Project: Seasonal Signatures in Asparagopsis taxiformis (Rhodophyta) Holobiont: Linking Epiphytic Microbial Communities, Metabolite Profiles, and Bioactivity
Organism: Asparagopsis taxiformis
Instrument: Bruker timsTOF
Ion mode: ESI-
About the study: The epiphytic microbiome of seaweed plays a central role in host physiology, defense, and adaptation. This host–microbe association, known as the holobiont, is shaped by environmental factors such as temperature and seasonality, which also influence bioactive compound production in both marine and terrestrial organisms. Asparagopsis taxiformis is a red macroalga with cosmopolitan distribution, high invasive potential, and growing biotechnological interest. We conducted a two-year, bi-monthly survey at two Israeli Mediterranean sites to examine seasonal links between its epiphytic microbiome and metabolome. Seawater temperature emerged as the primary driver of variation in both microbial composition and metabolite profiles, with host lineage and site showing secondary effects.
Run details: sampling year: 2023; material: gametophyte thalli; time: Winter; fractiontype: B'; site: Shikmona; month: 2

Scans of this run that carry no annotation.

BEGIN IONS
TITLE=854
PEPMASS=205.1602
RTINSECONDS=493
205.160 100
END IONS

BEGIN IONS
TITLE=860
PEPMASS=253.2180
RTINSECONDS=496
253.218 100
END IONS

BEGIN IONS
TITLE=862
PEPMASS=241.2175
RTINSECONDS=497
241.219 100
END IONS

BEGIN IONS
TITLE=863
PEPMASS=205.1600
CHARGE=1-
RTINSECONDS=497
205.160 100
189.130 3
END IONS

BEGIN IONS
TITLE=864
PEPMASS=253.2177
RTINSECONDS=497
253.218 100
END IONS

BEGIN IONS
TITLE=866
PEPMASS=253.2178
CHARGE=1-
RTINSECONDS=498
253.218 100
235.205 6
END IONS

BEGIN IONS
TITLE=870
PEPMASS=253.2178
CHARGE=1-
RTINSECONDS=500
253.217 100
235.206 8
END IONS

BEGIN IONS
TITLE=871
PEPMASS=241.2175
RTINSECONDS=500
241.218 100
END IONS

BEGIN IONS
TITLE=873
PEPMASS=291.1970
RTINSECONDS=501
291.199 100
END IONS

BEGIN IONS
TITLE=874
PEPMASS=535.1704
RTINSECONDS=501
126.905 100
473.384 10
END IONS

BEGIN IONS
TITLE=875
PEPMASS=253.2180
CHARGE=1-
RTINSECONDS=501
253.219 100
235.207 8
END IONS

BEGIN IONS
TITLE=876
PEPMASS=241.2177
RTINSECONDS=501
241.218 100
112.986 14
END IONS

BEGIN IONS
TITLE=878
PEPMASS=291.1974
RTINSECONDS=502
291.197 100
126.907 58
END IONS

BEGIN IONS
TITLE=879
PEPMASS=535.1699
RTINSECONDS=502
126.905 100
473.392 7
474.392 6
END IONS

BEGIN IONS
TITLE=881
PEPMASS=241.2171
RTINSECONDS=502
241.217 100
END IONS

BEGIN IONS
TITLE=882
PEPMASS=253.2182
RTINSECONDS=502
253.217 100
235.209 13
END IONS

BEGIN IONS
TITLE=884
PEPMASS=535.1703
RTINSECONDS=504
126.905 100
473.383 6
474.386 5
END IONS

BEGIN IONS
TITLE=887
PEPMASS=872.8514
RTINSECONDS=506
126.905 100
END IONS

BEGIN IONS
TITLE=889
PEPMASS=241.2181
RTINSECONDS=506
241.217 100
135.802 9
END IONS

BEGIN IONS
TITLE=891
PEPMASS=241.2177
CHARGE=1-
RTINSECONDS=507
241.217 100
END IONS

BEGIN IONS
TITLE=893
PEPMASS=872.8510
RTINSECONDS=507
126.905 100
END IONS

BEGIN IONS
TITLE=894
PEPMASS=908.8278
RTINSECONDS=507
126.905 100
END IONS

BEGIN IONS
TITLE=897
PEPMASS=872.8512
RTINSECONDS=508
126.905 100
END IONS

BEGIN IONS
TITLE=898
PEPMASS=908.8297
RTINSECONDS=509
126.905 100
END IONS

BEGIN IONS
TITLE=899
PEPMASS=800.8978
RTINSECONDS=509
126.905 100
END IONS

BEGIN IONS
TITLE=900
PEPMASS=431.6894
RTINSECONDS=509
431.689 100
429.693 31
END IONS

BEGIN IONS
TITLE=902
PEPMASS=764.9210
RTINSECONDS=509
126.905 100
END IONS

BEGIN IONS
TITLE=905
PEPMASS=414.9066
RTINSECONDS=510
126.905 100
414.908 52
334.236 10
END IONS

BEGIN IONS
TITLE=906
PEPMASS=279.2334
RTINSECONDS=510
279.234 100
END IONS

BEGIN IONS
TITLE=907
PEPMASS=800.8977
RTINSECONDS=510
126.905 100
END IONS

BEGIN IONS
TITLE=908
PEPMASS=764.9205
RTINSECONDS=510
126.905 100
END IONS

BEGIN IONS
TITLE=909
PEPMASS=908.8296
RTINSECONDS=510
126.905 100
END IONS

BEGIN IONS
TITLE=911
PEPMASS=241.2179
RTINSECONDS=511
241.218 100
223.064 8
END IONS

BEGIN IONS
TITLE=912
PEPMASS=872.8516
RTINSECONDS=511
126.905 100
END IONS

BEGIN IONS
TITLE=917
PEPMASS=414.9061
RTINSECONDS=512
126.905 100
414.905 60
294.902 22
END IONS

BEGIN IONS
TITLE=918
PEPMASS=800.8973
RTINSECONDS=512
126.905 100
END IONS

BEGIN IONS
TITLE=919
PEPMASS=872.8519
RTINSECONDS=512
126.905 100
END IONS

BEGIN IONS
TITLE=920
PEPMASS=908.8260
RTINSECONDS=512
126.905 100
END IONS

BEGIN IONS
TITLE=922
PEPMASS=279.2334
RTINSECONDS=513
279.234 100
END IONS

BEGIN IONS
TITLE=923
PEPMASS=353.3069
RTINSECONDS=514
353.307 100
END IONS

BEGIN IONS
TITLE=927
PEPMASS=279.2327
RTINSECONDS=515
279.233 100
END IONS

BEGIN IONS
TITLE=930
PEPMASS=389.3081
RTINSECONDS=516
313.256 100
END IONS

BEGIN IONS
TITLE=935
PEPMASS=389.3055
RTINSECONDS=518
330.285 100
END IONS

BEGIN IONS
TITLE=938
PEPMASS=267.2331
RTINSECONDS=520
206.161 100
267.232 91
END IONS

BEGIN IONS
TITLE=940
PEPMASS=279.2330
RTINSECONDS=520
279.233 100
END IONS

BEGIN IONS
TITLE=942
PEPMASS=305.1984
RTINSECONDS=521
219.089 100
289.168 71
305.199 63
290.168 45
289.155 40
145.069 25
END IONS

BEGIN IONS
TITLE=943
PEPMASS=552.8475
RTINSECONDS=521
126.905 100
END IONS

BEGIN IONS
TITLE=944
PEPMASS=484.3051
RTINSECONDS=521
312.288 100
145.029 30
313.293 20
END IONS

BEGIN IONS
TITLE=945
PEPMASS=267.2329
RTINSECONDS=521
267.232 100
END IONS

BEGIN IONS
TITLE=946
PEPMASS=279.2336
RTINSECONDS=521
279.232 100
END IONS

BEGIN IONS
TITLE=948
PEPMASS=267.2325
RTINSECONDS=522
267.232 100
206.160 14
END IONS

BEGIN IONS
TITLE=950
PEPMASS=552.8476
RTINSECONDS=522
126.905 100
END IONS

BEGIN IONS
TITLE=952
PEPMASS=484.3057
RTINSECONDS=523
312.291 100
168.021 15
END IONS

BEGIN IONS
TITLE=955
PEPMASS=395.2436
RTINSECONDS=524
277.183 100
END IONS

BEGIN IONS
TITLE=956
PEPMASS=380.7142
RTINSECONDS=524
126.906 100
END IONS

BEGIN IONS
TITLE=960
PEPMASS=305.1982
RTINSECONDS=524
219.089 100
305.198 68
220.085 48
290.167 36
289.167 30
163.080 17
END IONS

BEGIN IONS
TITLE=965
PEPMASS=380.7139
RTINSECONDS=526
126.904 100
END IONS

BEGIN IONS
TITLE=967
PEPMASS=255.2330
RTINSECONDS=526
255.233 100
END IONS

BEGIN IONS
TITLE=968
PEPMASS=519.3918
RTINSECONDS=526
473.383 100
END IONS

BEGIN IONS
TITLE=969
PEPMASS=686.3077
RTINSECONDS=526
126.905 100
395.243 18
END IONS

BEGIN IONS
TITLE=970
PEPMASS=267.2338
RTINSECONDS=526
267.234 100
END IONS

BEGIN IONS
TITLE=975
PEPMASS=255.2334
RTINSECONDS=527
255.233 100
END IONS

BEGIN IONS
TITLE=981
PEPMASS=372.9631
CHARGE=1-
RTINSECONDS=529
372.965 100
END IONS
